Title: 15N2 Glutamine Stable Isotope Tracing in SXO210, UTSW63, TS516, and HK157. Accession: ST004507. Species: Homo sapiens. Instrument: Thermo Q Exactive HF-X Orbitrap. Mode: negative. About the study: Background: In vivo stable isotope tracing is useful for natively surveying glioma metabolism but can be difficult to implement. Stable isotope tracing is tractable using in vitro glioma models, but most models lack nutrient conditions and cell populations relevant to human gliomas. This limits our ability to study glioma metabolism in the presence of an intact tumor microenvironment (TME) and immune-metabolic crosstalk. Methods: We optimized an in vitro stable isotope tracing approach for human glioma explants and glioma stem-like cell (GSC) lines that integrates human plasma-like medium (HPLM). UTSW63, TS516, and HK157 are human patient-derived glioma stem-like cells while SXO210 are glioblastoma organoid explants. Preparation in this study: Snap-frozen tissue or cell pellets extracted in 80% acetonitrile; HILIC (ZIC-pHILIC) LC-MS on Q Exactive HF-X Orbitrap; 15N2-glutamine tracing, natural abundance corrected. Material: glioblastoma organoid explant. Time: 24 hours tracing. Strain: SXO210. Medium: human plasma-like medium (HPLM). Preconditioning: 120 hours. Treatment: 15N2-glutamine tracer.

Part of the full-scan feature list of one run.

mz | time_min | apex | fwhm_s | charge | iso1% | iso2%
284.941 | 7.79 | 3.9e5 | 3 | - | - | -
140.072 | 7.79 | 3.8e5 | 18 | - | - | -
139.007 | 7.79 | 2.5e5 | 29 | - | - | -
216.781 | 7.79 | 2.4e5 | 5 | - | - | -
184.062 | 7.79 | 2.4e5 | 23 | - | - | -
214.783 | 7.79 | 2.1e5 | 5 | - | - | -
173.831 | 7.79 | 2.0e5 | 5 | - | - | -
179.014 | 7.79 | 1.1e5 | 37 | - | - | -
123.981 | 7.81 | 8.1e5 | 10 | - | - | -
176.826 | 7.81 | 4.2e5 | 5 | - | - | -
328.963 | 7.81 | 1.8e5 | 11 | - | - | -
335.096 | 7.81 | 1.2e5 | 14 | - | - | -
95.025 | 7.81 | 1.1e5 | 36 | - | - | -
275.054 | 7.81 | 1.1e5 | 14 | - | - | -
242.985 | 7.81 | 9.9e4 | 14 | - | - | -
136.863 | 7.83 | 3.6e5 | 7 | - | - | -
273.000 | 7.83 | 3.5e5 | 10 | - | - | -
251.018 | 7.83 | 3.4e5 | 5 | - | - | -
418.001 | 7.83 | 2.8e5 | 9 | - | - | -
347.103 | 7.83 | 2.1e5 | 6 | - | - | -
169.098 | 7.83 | 1.8e5 | 11 | - | - | -
111.009 | 7.83 | 1.4e5 | 10 | - | - | -
99.020 | 7.83 | 1.3e5 | 6 | - | - | -
241.218 | 7.83 | 9.4e4 | 22 | - | - | -
197.940 | 7.85 | 7.0e5 | 12 | - | - | -
311.912 | 7.85 | 6.9e5 | 8 | - | - | -
125.007 | 7.85 | 6.9e5 | 10 | - | - | -
121.032 | 7.85 | 6.4e5 | 10 | - | - | -
225.215 | 7.85 | 5.3e5 | 10 | - | - | -
251.945 | 7.85 | 5.1e5 | 8 | - | - | -
212.929 | 7.85 | 5.0e5 | 14 | - | - | -
111.947 | 7.85 | 4.9e5 | 9 | - | - | -
292.892 | 7.85 | 4.5e5 | 8 | - | - | -
234.931 | 7.85 | 4.4e5 | 7 | - | - | -
125.004 | 7.85 | 4.1e5 | 8 | - | - | -
168.036 | 7.85 | 3.6e5 | 5 | - | - | -
379.909 | 7.85 | 3.6e5 | 9 | - | - | -
199.954 | 7.85 | 3.3e5 | 8 | - | - | -
277.931 | 7.85 | 2.9e5 | 8 | - | - | -
396.866 | 7.85 | 2.8e5 | 10 | - | - | -
136.892 | 7.85 | 2.8e5 | 11 | - | - | -
77.040 | 7.85 | 2.7e5 | 12 | - | - | -
92.930 | 7.85 | 2.6e5 | 12 | - | - | -
179.056 | 7.85 | 2.6e5 | 17 | - | - | -
80.975 | 7.85 | 2.0e5 | 10 | - | - | -
366.887 | 7.85 | 2.0e5 | 10 | - | - | -
157.051 | 7.85 | 2.0e5 | 16 | - | - | -
81.953 | 7.85 | 1.9e5 | 9 | - | - | -
403.195 | 7.85 | 1.8e5 | 7 | - | - | -
289.909 | 7.85 | 1.5e5 | 9 | - | - | -
300.491 | 7.85 | 1.3e5 | 12 | - | - | -
158.082 | 7.85 | 1.3e5 | 9 | - | - | -
152.884 | 7.85 | 8.2e4 | 15 | - | - | -
106.041 | 7.86 | 9.7e5 | 5 | - | - | -
110.899 | 7.86 | 9.7e5 | 12 | - | - | -
254.939 | 7.86 | 7.9e5 | 6 | - | - | -
72.943 | 7.86 | 4.8e5 | 7 | - | - | -
287.912 | 7.86 | 4.4e5 | 5 | - | - | -
70.946 | 7.86 | 4.0e5 | 8 | - | - | -
233.924 | 7.86 | 3.9e5 | 10 | - | - | -
165.040 | 7.86 | 3.5e5 | 8 | - | - | -
174.964 | 7.86 | 3.3e5 | 6 | - | - | -
253.942 | 7.86 | 3.2e5 | 5 | - | - | -
83.025 | 7.86 | 3.2e5 | 9 | - | - | -
440.873 | 7.86 | 2.7e5 | 9 | - | - | -
143.989 | 7.86 | 2.7e5 | 6 | - | - | -
159.984 | 7.86 | 2.6e5 | 5 | - | - | -
234.922 | 7.86 | 2.5e5 | 12 | - | - | -
199.937 | 7.86 | 2.3e5 | 9 | - | - | -
94.995 | 7.86 | 2.3e5 | 7 | - | - | -
291.084 | 7.86 | 2.2e5 | 5 | - | - | -
335.902 | 7.86 | 2.2e5 | 12 | - | - | -
146.867 | 7.86 | 1.5e5 | 6 | - | - | -
433.975 | 7.86 | 1.4e5 | 8 | - | - | -
112.041 | 7.86 | 1.1e5 | 8 | - | - | -
116.035 | 7.88 | 8.8e5 | 9 | - | - | -
124.005 | 7.88 | 8.4e5 | 7 | - | - | -
183.963 | 7.88 | 7.6e5 | 11 | - | - | -
197.958 | 7.88 | 6.2e5 | 8 | - | - | -
96.922 | 7.88 | 5.6e5 | 10 | - | - | -
162.983 | 7.88 | 4.8e5 | 23 | - | - | -
260.918 | 7.88 | 4.1e5 | 8 | - | - | -
112.986 | 7.88 | 4.1e5 | 9 | - | - | -
124.011 | 7.88 | 3.7e5 | 8 | - | - | -
159.066 | 7.88 | 3.2e5 | 15 | - | - | -
89.040 | 7.88 | 3.0e5 | 14 | - | - | -
89.009 | 7.88 | 2.9e5 | 14 | - | - | -
326.065 | 7.88 | 2.4e5 | 7 | - | - | -
124.013 | 7.88 | 2.1e5 | 8 | - | - | -
484.880 | 7.88 | 2.0e5 | 7 | - | - | -
109.041 | 7.88 | 1.9e5 | 9 | - | - | -
208.990 | 7.88 | 1.7e5 | 12 | - | - | -
132.946 | 7.88 | 1.7e5 | 12 | - | - | -
124.001 | 7.88 | 1.7e5 | 8 | - | - | -
124.015 | 7.88 | 1.7e5 | 9 | - | - | -
349.072 | 7.88 | 1.6e5 | 11 | - | - | -
163.004 | 7.88 | 1.5e5 | 7 | - | - | -
316.902 | 7.88 | 1.2e5 | 9 | - | - | -
124.005 | 7.90 | 1.0e6 | 10 | - | - | -
380.906 | 7.90 | 9.0e5 | 7 | 1 | 20 | -
259.921 | 7.90 | 8.1e5 | 11 | - | - | -
337.071 | 7.90 | 6.8e5 | 9 | - | - | -
290.088 | 7.90 | 6.8e5 | 7 | - | - | -
302.928 | 7.90 | 5.8e5 | 8 | - | - | -
140.048 | 7.90 | 5.6e5 | 7 | - | - | -
406.903 | 7.90 | 5.2e5 | 8 | - | - | -
126.012 | 7.90 | 5.0e5 | 10 | - | - | -
356.916 | 7.90 | 4.9e5 | 8 | - | - | -
306.077 | 7.90 | 4.8e5 | 10 | - | - | -
347.075 | 7.90 | 4.6e5 | 9 | - | - | -
184.984 | 7.90 | 4.3e5 | 25 | - | - | -
145.051 | 7.90 | 3.5e5 | 11 | - | - | -
114.020 | 7.90 | 3.1e5 | 28 | - | - | -
116.973 | 7.90 | 3.1e5 | 30 | - | - | -
275.935 | 7.90 | 3.0e5 | 11 | - | - | -
162.843 | 7.90 | 2.7e5 | 6 | - | - | -
176.025 | 7.90 | 2.6e5 | 7 | - | - | -
315.905 | 7.90 | 2.5e5 | 11 | - | - | -
272.008 | 7.90 | 2.4e5 | 9 | - | - | -
301.932 | 7.90 | 2.3e5 | 7 | - | - | -
289.117 | 7.90 | 2.3e5 | 8 | - | - | -
143.035 | 7.90 | 2.2e5 | 16 | - | - | -
309.171 | 7.90 | 2.0e5 | 15 | - | - | -
334.913 | 7.90 | 1.9e5 | 8 | - | - | -
239.925 | 7.90 | 1.6e5 | 6 | - | - | -
135.895 | 7.90 | 1.2e5 | 11 | - | - | -
77.858 | 7.90 | 9.8e4 | 28 | - | - | -
168.026 | 7.90 | 8.8e4 | 11 | - | - | -
80.339 | 7.90 | 6.7e4 | 14 | - | - | -
134.865 | 7.92 | 9.3e5 | 7 | - | - | -
172.832 | 7.92 | 8.4e5 | 15 | - | - | -
135.945 | 7.92 | 8.1e5 | 18 | - | - | -
102.020 | 7.92 | 8.0e5 | 12 | - | - | -
132.030 | 7.92 | 7.3e5 | 6 | - | - | -
142.051 | 7.92 | 5.5e5 | 9 | - | - | -
246.057 | 7.92 | 5.2e5 | 15 | - | - | -
176.826 | 7.92 | 4.8e5 | 7 | - | - | -
187.098 | 7.92 | 4.7e5 | 10 | - | - | -
196.065 | 7.92 | 2.5e5 | 17 | - | - | -
135.031 | 7.92 | 2.1e5 | 15 | - | - | -
115.004 | 7.92 | 2.1e5 | 12 | - | - | -
327.181 | 7.92 | 2.1e5 | 11 | - | - | -
203.093 | 7.92 | 1.8e5 | 7 | - | - | -
238.109 | 7.92 | 1.6e5 | 11 | - | - | -
164.035 | 7.92 | 1.5e5 | 12 | - | - | -
237.125 | 7.92 | 1.5e5 | 8 | - | - | -
215.056 | 7.92 | 1.4e5 | 9 | - | - | -
146.046 | 7.92 | 1.3e5 | 8 | - | - | -
245.114 | 7.92 | 1.2e5 | 8 | - | - | -
137.036 | 7.92 | 1.1e5 | 10 | - | - | -
466.124 | 7.94 | 1.0e6 | 7 | 1 | 15 | -
134.895 | 7.94 | 9.5e5 | 11 | - | - | -
173.082 | 7.94 | 8.7e5 | 7 | - | - | -
112.999 | 7.94 | 8.1e5 | 15 | - | - | -
183.033 | 7.94 | 6.9e5 | 10 | - | - | -
77.040 | 7.94 | 5.5e5 | 11 | - | - | -
311.169 | 7.94 | 4.8e5 | 12 | - | - | -
170.997 | 7.94 | 4.8e5 | 7 | - | - | -
167.837 | 7.94 | 4.7e5 | 6 | - | - | -
169.834 | 7.94 | 4.2e5 | 7 | - | - | -
134.866 | 7.94 | 3.8e5 | 7 | - | - | -
131.957 | 7.94 | 3.8e5 | 6 | - | - | -
173.831 | 7.94 | 3.6e5 | 9 | - | - | -
136.863 | 7.94 | 3.4e5 | 5 | - | - | -
339.200 | 7.94 | 2.8e5 | 15 | - | - | -
72.993 | 7.94 | 2.8e5 | 17 | - | - | -
144.992 | 7.94 | 2.6e5 | 24 | - | - | -
129.019 | 7.94 | 2.4e5 | 12 | - | - | -
126.031 | 7.94 | 2.1e5 | 33 | - | - | -
112.896 | 7.94 | 1.8e5 | 12 | - | - | -
364.981 | 7.94 | 1.8e5 | 8 | - | - | -
181.039 | 7.94 | 1.6e5 | 7 | - | - | -
156.912 | 7.94 | 1.3e5 | 12 | - | - | -
77.813 | 7.94 | 1.1e5 | 18 | - | - | -
108.904 | 7.94 | 9.7e4 | 9 | - | - | -
225.214 | 7.96 | 4.9e5 | 16 | - | - | -
297.973 | 7.96 | 4.9e5 | 6 | - | - | -
265.148 | 7.96 | 4.1e5 | 8 | - | - | -
137.941 | 7.96 | 4.0e5 | 15 | - | - | -
85.004 | 7.96 | 3.0e5 | 25 | - | - | -
139.007 | 7.96 | 2.7e5 | 6 | - | - | -
171.832 | 7.96 | 2.1e5 | 17 | - | - | -
248.054 | 7.96 | 2.0e5 | 16 | - | - | -
94.995 | 7.96 | 2.0e5 | 15 | - | - | -
300.490 | 7.96 | 1.6e5 | 27 | - | - | -
117.056 | 7.96 | 1.5e5 | 26 | - | - | -
201.077 | 7.96 | 1.4e5 | 20 | - | - | -
157.006 | 7.96 | 1.3e5 | 40 | - | - | -
185.082 | 7.96 | 1.1e5 | 12 | - | - | -
165.031 | 7.98 | 6.0e5 | 18 | - | - | -
294.053 | 7.98 | 4.8e5 | 7 | - | - | -
194.906 | 7.98 | 4.3e5 | 13 | - | - | -
185.030 | 7.98 | 2.4e5 | 9 | - | - | -
203.021 | 7.98 | 2.0e5 | 9 | - | - | -
118.993 | 7.98 | 1.9e5 | 20 | - | - | -
220.989 | 7.98 | 1.8e5 | 8 | - | - | -
326.188 | 7.98 | 1.1e5 | 6 | - | - | -
129.032 | 8.00 | 7.6e5 | 12 | - | - | -
156.001 | 8.00 | 5.9e5 | 28 | - | - | -
120.038 | 8.00 | 4.6e5 | 179 | - | - | -
136.991 | 8.00 | 3.2e5 | 20 | - | - | -
127.051 | 8.00 | 2.3e5 | 11 | - | - | -
100.004 | 8.00 | 1.4e5 | 44 | - | - | -
112.004 | 8.00 | 1.0e5 | 14 | - | - | -
115.076 | 8.02 | 3.6e5 | 179 | - | - | -
207.012 | 8.02 | 3.2e5 | 10 | - | - | -
378.098 | 8.02 | 3.1e5 | 12 | - | - | -
119.059 | 8.02 | 1.3e5 | 24 | - | - | -
118.970 | 8.02 | 1.2e5 | 16 | - | - | -
74.962 | 8.02 | 1.0e5 | 5 | - | - | -
205.015 | 8.03 | 8.8e5 | 10 | - | - | -
401.130 | 8.03 | 4.7e5 | 11 | - | - | -
321.021 | 8.03 | 3.3e5 | 11 | - | - | -
98.025 | 8.03 | 2.9e5 | 208 | - | - | -
88.042 | 8.03 | 1.3e5 | 16 | - | - | -
112.040 | 8.03 | 8.7e4 | 25 | - | - | -
317.101 | 8.05 | 1.7e5 | 10 | - | - | -
143.108 | 8.05 | 1.5e5 | 17 | - | - | -
315.107 | 8.05 | 7.3e4 | 6 | - | - | -
156.999 | 8.07 | 3.9e5 | 27 | - | - | -
298.886 | 8.07 | 2.4e5 | 6 | - | - | -
120.035 | 8.07 | 2.1e5 | 23 | - | - | -
305.045 | 8.07 | 1.7e5 | 21 | - | - | -
155.038 | 8.07 | 1.2e5 | 24 | - | - | -
130.051 | 8.07 | 9.6e4 | 10 | - | - | -
242.176 | 8.07 | 8.7e4 | 5 | - | - | -
300.883 | 8.09 | 2.8e5 | 6 | - | - | -
156.005 | 8.09 | 2.2e5 | 15 | - | - | -
169.038 | 8.09 | 2.1e5 | 9 | - | - | -
154.966 | 8.09 | 1.3e5 | 25 | - | - | -
155.004 | 8.11 | 4.9e5 | 21 | - | - | -
229.059 | 8.11 | 2.3e5 | 7 | - | - | -
95.980 | 8.11 | 2.1e5 | 24 | - | - | -
96.978 | 8.11 | 1.4e5 | 9 | - | - | -
299.027 | 8.11 | 8.7e4 | 15 | - | - | -
116.929 | 8.11 | 7.5e4 | 7 | - | - | -
75.009 | 8.13 | 5.2e5 | 171 | - | - | -
165.010 | 8.13 | 4.9e5 | 11 | - | - | -
165.007 | 8.13 | 3.7e5 | 13 | - | - | -
164.994 | 8.13 | 1.2e5 | 6 | - | - | -
185.118 | 8.13 | 7.3e4 | 7 | - | - | -
76.970 | 8.15 | 3.6e5 | 29 | - | - | -
142.020 | 8.15 | 1.5e5 | 23 | - | - | -
227.202 | 8.15 | 1.5e5 | 59 | - | - | -
189.005 | 8.15 | 1.3e5 | 8 | - | - | -
246.981 | 8.15 | 7.8e4 | 16 | - | - | -
106.041 | 8.17 | 9.5e5 | 5 | - | - | -
77.040 | 8.17 | 5.4e5 | 13 | - | - | -
83.025 | 8.17 | 5.0e5 | 8 | - | - | -
165.002 | 8.17 | 3.0e5 | 11 | - | - | -
116.047 | 8.17 | 1.8e5 | 13 | - | - | -
113.036 | 8.17 | 1.7e5 | 14 | - | - | -
254.961 | 8.17 | 1.3e5 | 13 | - | - | -
132.043 | 8.17 | 1.3e5 | 8 | - | - | -
123.009 | 8.17 | 1.2e5 | 14 | - | - | -
213.049 | 8.17 | 1.2e5 | 6 | - | - | -
153.030 | 8.17 | 8.9e4 | 32 | - | - | -
233.979 | 8.17 | 8.8e4 | 8 | - | - | -
309.171 | 8.17 | 8.7e4 | 8 | - | - | -
156.944 | 8.17 | 8.5e4 | 15 | - | - | -
396.866 | 8.17 | 8.5e4 | 13 | - | - | -
255.238 | 8.17 | 7.4e4 | 13 | - | - | -
160.949 | 8.17 | 7.1e4 | 6 | - | - | -
270.102 | 8.19 | 6.0e5 | 150 | - | - | -
73.029 | 8.19 | 4.6e5 | 33 | - | - | -
174.955 | 8.19 | 3.1e5 | 16 | - | - | -
338.985 | 8.19 | 3.0e5 | 25 | - | - | -
416.962 | 8.19 | 2.4e5 | 16 | - | - | -
156.028 | 8.19 | 1.7e5 | 8 | - | - | -
310.902 | 8.19 | 1.5e5 | 10 | - | - | -
335.902 | 8.19 | 1.3e5 | 19 | - | - | -
305.012 | 8.19 | 1.0e5 | 9 | - | - | -
173.958 | 8.21 | 4.6e5 | 21 | - | - | -
292.892 | 8.21 | 2.2e5 | 15 | - | - | -
340.925 | 8.21 | 1.9e5 | 22 | - | - | -
262.955 | 8.21 | 1.1e5 | 11 | - | - | -
174.962 | 8.21 | 1.1e5 | 10 | - | - | -
204.971 | 8.21 | 7.3e4 | 7 | - | - | -
327.181 | 8.21 | 4.8e4 | 9 | - | - | -
119.059 | 8.22 | 1.5e5 | 21 | - | - | -
285.990 | 8.22 | 1.3e5 | 14 | - | - | -
247.990 | 8.22 | 1.1e5 | 5 | - | - | -
269.005 | 8.22 | 1.1e5 | 18 | - | - | -
96.977 | 8.22 | 1.1e5 | 5 | - | - | -
155.947 | 8.22 | 1.0e5 | 21 | - | - | -
234.922 | 8.22 | 9.7e4 | 9 | - | - | -
272.883 | 8.22 | 9.6e4 | 19 | - | - | -
418.902 | 8.22 | 8.5e4 | 13 | - | - | -
337.899 | 8.22 | 7.9e4 | 18 | - | - | -
164.148 | 8.22 | 6.5e4 | 13 | - | - | -
166.054 | 8.24 | 6.0e5 | 86 | - | - | -
232.979 | 8.24 | 5.9e5 | 17 | - | - | -
137.996 | 8.24 | 1.7e5 | 14 | - | - | -
95.976 | 8.24 | 1.3e5 | 7 | - | - | -
235.954 | 8.24 | 1.2e5 | 13 | - | - | -
234.976 | 8.24 | 1.1e5 | 7 | - | - | -
242.967 | 8.24 | 9.9e4 | 21 | - | - | -
156.994 | 8.24 | 7.8e4 | 16 | - | - | -
242.176 | 8.24 | 6.6e4 | 14 | - | - | -
326.188 | 8.24 | 6.0e4 | 13 | - | - | -
99.045 | 8.24 | 5.5e4 | 10 | - | - | -
140.986 | 8.26 | 1.6e5 | 9 | - | - | -
116.929 | 8.26 | 1.1e5 | 14 | - | - | -
154.966 | 8.26 | 9.2e4 | 60 | - | - | -
406.903 | 8.26 | 8.0e4 | 9 | - | - | -
87.020 | 8.26 | 5.4e4 | 8 | - | - | -
236.031 | 8.28 | 1.9e5 | 7 | - | - | -
78.959 | 8.28 | 1.8e5 | 7 | - | - | -
275.054 | 8.28 | 1.7e5 | 11 | - | - | -
111.009 | 8.28 | 1.2e5 | 22 | - | - | -
121.004 | 8.30 | 6.0e5 | 7 | - | - | -
126.017 | 8.30 | 5.8e5 | 167 | - | - | -
231.060 | 8.30 | 4.7e5 | 7 | - | - | -
186.038 | 8.30 | 3.4e5 | 8 | - | - | -
72.009 | 8.30 | 1.8e5 | 15 | - | - | -
296.052 | 8.30 | 1.7e5 | 8 | - | - | -
161.046 | 8.30 | 1.4e5 | 10 | - | - | -
119.032 | 8.30 | 1.3e5 | 14 | - | - | -
161.994 | 8.30 | 1.1e5 | 8 | - | - | -
239.077 | 8.30 | 1.1e5 | 14 | - | - | -
277.051 | 8.30 | 8.6e4 | 13 | - | - | -
292.946 | 8.30 | 7.8e4 | 7 | - | - | -
278.001 | 8.32 | 8.0e5 | 8 | - | - | -
165.011 | 8.32 | 2.8e5 | 6 | - | - | -
664.118 | 8.32 | 2.8e5 | 9 | - | - | -
201.026 | 8.32 | 1.7e5 | 19 | - | - | -
388.014 | 8.32 | 1.5e5 | 8 | - | - | -
119.011 | 8.32 | 1.4e5 | 10 | - | - | -
90.971 | 8.32 | 1.1e5 | 69 | - | - | -
135.045 | 8.32 | 9.0e4 | 25 | - | - | -
114.980 | 8.34 | 8.3e4 | 30 | - | - | -
96.977 | 8.34 | 8.0e4 | 6 | - | - | -
140.012 | 8.34 | 7.0e4 | 9 | - | - | -
123.036 | 8.36 | 1.3e5 | 38 | - | - | -
169.098 | 8.36 | 9.2e4 | 11 | - | - | -
127.001 | 8.36 | 8.8e4 | 10 | - | - | -
112.004 | 8.36 | 8.6e4 | 14 | - | - | -
185.118 | 8.36 | 7.3e4 | 11 | - | - | -
244.059 | 8.38 | 1.7e5 | 10 | - | - | -
122.985 | 8.38 | 1.4e5 | 7 | - | - | -
178.973 | 8.38 | 1.1e5 | 6 | - | - | -
174.088 | 8.40 | 8.7e5 | 9 | - | - | -
131.083 | 8.40 | 6.9e5 | 8 | - | - | -
77.040 | 8.40 | 5.8e5 | 8 | - | - | -
182.059 | 8.40 | 2.5e5 | 9 | - | - | -
309.070 | 8.40 | 1.8e5 | 13 | - | - | -
218.035 | 8.40 | 1.3e5 | 8 | - | - | -
273.092 | 8.40 | 1.1e5 | 9 | - | - | -
330.054 | 8.40 | 1.1e5 | 10 | - | - | -
185.082 | 8.40 | 9.5e4 | 8 | - | - | -
123.902 | 8.42 | 1.0e6 | 38 | - | - | -
78.959 | 8.42 | 6.8e5 | 10 | - | - | -
125.900 | 8.42 | 4.0e5 | 32 | - | - | -
125.899 | 8.42 | 2.4e5 | 29 | - | - | -
366.015 | 8.42 | 2.3e5 | 9 | - | - | -
367.990 | 8.42 | 2.3e5 | 8 | - | - | -
240.970 | 8.42 | 2.1e5 | 15 | - | - | -
350.041 | 8.42 | 1.7e5 | 7 | - | - | -
127.897 | 8.42 | 1.6e5 | 25 | - | - | -
142.996 | 8.42 | 1.6e5 | 157 | - | - | -
158.989 | 8.42 | 1.1e5 | 56 | - | - | -
228.099 | 8.42 | 1.1e5 | 9 | - | - | -
242.085 | 8.42 | 8.1e4 | 9 | - | - | -
140.035 | 8.42 | 5.5e4 | 8 | - | - | -
344.033 | 8.43 | 9.5e5 | 9 | - | - | -
109.041 | 8.43 | 6.7e5 | 5 | - | - | -
91.030 | 8.43 | 3.4e5 | 7 | - | - | -
134.036 | 8.43 | 3.3e5 | 6 | - | - | -
288.066 | 8.43 | 2.5e5 | 8 | - | - | -
635.143 | 8.43 | 2.2e5 | 7 | - | - | -
410.051 | 8.43 | 2.1e5 | 6 | - | - | -
96.009 | 8.43 | 2.1e5 | 92 | - | - | -
369.987 | 8.43 | 1.8e5 | 8 | - | - | -
254.078 | 8.43 | 1.7e5 | 11 | - | - | -
138.020 | 8.43 | 1.6e5 | 18 | - | - | -
195.051 | 8.43 | 1.5e5 | 10 | - | - | -
137.036 | 8.43 | 1.2e5 | 43 | - | - | -
96.978 | 8.43 | 1.2e5 | 8 | - | - | -
99.020 | 8.43 | 1.1e5 | 30 | - | - | -
76.520 | 8.43 | 1.0e5 | 13 | - | - | -
76.521 | 8.43 | 7.5e4 | 9 | - | - | -
72.993 | 8.45 | 2.0e5 | 7 | - | - | -
239.060 | 8.45 | 1.8e5 | 88 | - | - | -
273.086 | 8.45 | 1.5e5 | 7 | - | - | -
126.020 | 8.45 | 1.1e5 | 13 | - | - | -
233.030 | 8.45 | 9.6e4 | 9 | - | - | -
305.977 | 8.47 | 2.8e5 | 9 | - | - | -
329.056 | 8.47 | 2.2e5 | 7 | - | - | -
169.025 | 8.47 | 1.5e5 | 8 | - | - | -
281.249 | 8.47 | 1.1e5 | 65 | - | - | -
272.884 | 8.47 | 8.5e4 | 26 | - | - | -
244.965 | 8.47 | 8.4e4 | 7 | - | - | -
129.032 | 8.49 | 4.7e5 | 8 | - | - | -
331.055 | 8.49 | 4.3e5 | 7 | - | - | -
225.216 | 8.49 | 4.2e5 | 17 | - | - | -
184.002 | 8.49 | 3.0e5 | 10 | - | - | -
497.094 | 8.49 | 2.9e5 | 7 | - | - | -
306.070 | 8.49 | 2.9e5 | 10 | - | - | -
228.049 | 8.49 | 2.8e5 | 10 | - | - | -
535.050 | 8.49 | 1.9e5 | 9 | - | - | -
